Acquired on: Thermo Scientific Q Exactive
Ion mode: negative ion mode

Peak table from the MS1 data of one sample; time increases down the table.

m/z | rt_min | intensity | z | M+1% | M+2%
185.081 | 2.92 | 2.3e5 | - | - | -
203.092 | 2.92 | 2.1e5 | - | - | -
209.118 | 2.92 | 2.1e5 | - | - | -
462.196 | 2.92 | 1.9e5 | - | - | -
125.060 | 2.92 | 1.3e5 | - | - | -
227.092 | 2.92 | 1.2e5 | - | - | -
158.061 | 2.93 | 8.6e5 | - | - | -
514.655 | 2.93 | 8.6e5 | - | - | -
241.039 | 2.93 | 4.6e5 | - | - | -
159.066 | 2.93 | 2.1e5 | - | - | -
157.087 | 2.93 | 1.9e5 | - | - | -
155.071 | 2.93 | 1.9e5 | - | - | -
140.035 | 2.93 | 1.7e5 | - | - | -
544.256 | 2.93 | 1.7e5 | - | - | -
810.527 | 2.93 | 1.6e5 | 1 | 43 | -
834.527 | 2.93 | 1.6e5 | - | - | -
267.160 | 2.93 | 1.6e5 | - | - | -
467.337 | 2.93 | 1.5e5 | - | - | -
213.113 | 2.93 | 1.4e5 | - | - | -
479.373 | 2.93 | 1.3e5 | - | - | -
260.104 | 2.93 | 5.9e5 | 1 | 18 | -
151.040 | 2.93 | 3.2e5 | - | - | -
535.196 | 2.93 | 2.6e5 | 1 | 35 | -
518.284 | 2.93 | 2.5e5 | - | - | -
287.150 | 2.93 | 2.3e5 | - | - | -
317.175 | 2.93 | 2.2e5 | - | - | -
353.233 | 2.93 | 2.0e5 | - | - | -
99.045 | 2.93 | 1.9e5 | - | - | -
199.097 | 2.93 | 1.8e5 | - | - | -
295.155 | 2.93 | 1.8e5 | - | - | -
389.039 | 2.93 | 1.8e5 | - | - | -
86.024 | 2.93 | 1.6e5 | - | - | -
169.050 | 2.93 | 1.4e5 | - | - | -
287.222 | 2.93 | 1.2e5 | - | - | -
209.045 | 2.94 | 5.6e5 | 1 | 17 | -
513.901 | 2.94 | 5.3e5 | 1 | 30 | -
183.102 | 2.94 | 2.4e5 | - | - | -
97.066 | 2.94 | 1.6e5 | - | - | -
171.066 | 2.94 | 1.4e5 | - | - | -
401.217 | 2.94 | 1.3e5 | - | - | -
790.538 | 2.94 | 3.1e5 | 1 | 53 | 21
229.144 | 2.94 | 1.5e5 | - | - | -
762.507 | 2.95 | 3.8e5 | 1 | 38 | -
206.082 | 2.95 | 2.4e5 | - | - | -
347.207 | 2.95 | 1.4e5 | - | - | -
857.517 | 2.95 | 1.2e5 | - | - | -
766.538 | 2.95 | 9.6e5 | 1 | 44 | 14
299.026 | 2.95 | 5.4e5 | - | - | -
101.061 | 2.95 | 5.4e5 | - | - | -
136.891 | 2.95 | 4.7e5 | - | - | -
438.231 | 2.95 | 3.6e5 | 1 | 22 | -
436.216 | 2.95 | 3.4e5 | - | - | -
365.015 | 2.95 | 1.9e5 | - | - | -
764.523 | 2.95 | 1.6e5 | 1 | 44 | -
391.197 | 2.95 | 1.4e5 | - | - | -
277.015 | 2.96 | 2.7e5 | - | - | -
146.024 | 2.96 | 2.5e5 | - | - | -
303.137 | 2.96 | 1.7e5 | - | - | -
279.012 | 2.96 | 1.4e5 | - | - | -
393.277 | 2.96 | 9.8e5 | 1 | 22 | 29
353.013 | 2.96 | 4.3e5 | 1 | 19 | 45
339.145 | 2.96 | 1.5e5 | - | - | -
738.506 | 2.97 | 2.4e5 | 1 | 48 | -
345.087 | 2.97 | 2.2e5 | - | - | -
434.200 | 2.97 | 1.9e5 | - | - | -
333.192 | 2.97 | 1.8e5 | - | - | -
345.164 | 2.97 | 1.7e5 | - | - | -
374.175 | 2.97 | 1.5e5 | - | - | -
282.080 | 2.97 | 1.4e5 | - | - | -
343.176 | 2.97 | 1.3e5 | - | - | -
840.575 | 2.97 | 1.3e5 | - | - | -
408.184 | 2.97 | 7.4e5 | 1 | 23 | -
285.207 | 2.97 | 5.8e5 | 1 | 18 | -
449.173 | 2.97 | 5.5e5 | 1 | 36 | 31
503.132 | 2.97 | 1.9e5 | - | - | -
342.133 | 2.97 | 1.5e5 | - | - | -
354.134 | 2.97 | 1.5e5 | - | - | -
162.023 | 2.97 | 1.2e5 | - | - | -
333.147 | 2.97 | 1.2e5 | - | - | -
71.013 | 2.98 | 8.5e5 | - | - | -
412.216 | 2.98 | 6.5e5 | 1 | 28 | -
331.142 | 2.98 | 5.0e5 | 2 | 30 | -
628.362 | 2.98 | 3.3e5 | 1 | 36 | -
291.124 | 2.98 | 1.7e5 | - | - | -
98.025 | 2.98 | 1.7e5 | - | - | -
480.242 | 2.98 | 1.6e5 | - | - | -
631.507 | 2.98 | 1.5e5 | - | - | -
277.144 | 2.98 | 1.4e5 | - | - | -
341.197 | 2.98 | 1.3e5 | - | - | -
603.475 | 2.98 | 1.3e5 | - | - | -
228.044 | 2.98 | 1.2e5 | - | - | -
580.361 | 2.98 | 9.7e5 | 1 | 33 | -
410.152 | 2.98 | 5.7e5 | 1 | 24 | 34
242.176 | 2.98 | 4.3e5 | - | - | -
384.185 | 2.98 | 3.9e5 | - | - | -
463.289 | 2.98 | 3.1e5 | - | - | -
451.213 | 2.98 | 2.8e5 | 1 | 37 | -
299.186 | 2.98 | 2.4e5 | - | - | -
504.242 | 2.98 | 2.4e5 | - | - | -
511.703 | 2.98 | 2.4e5 | - | - | -
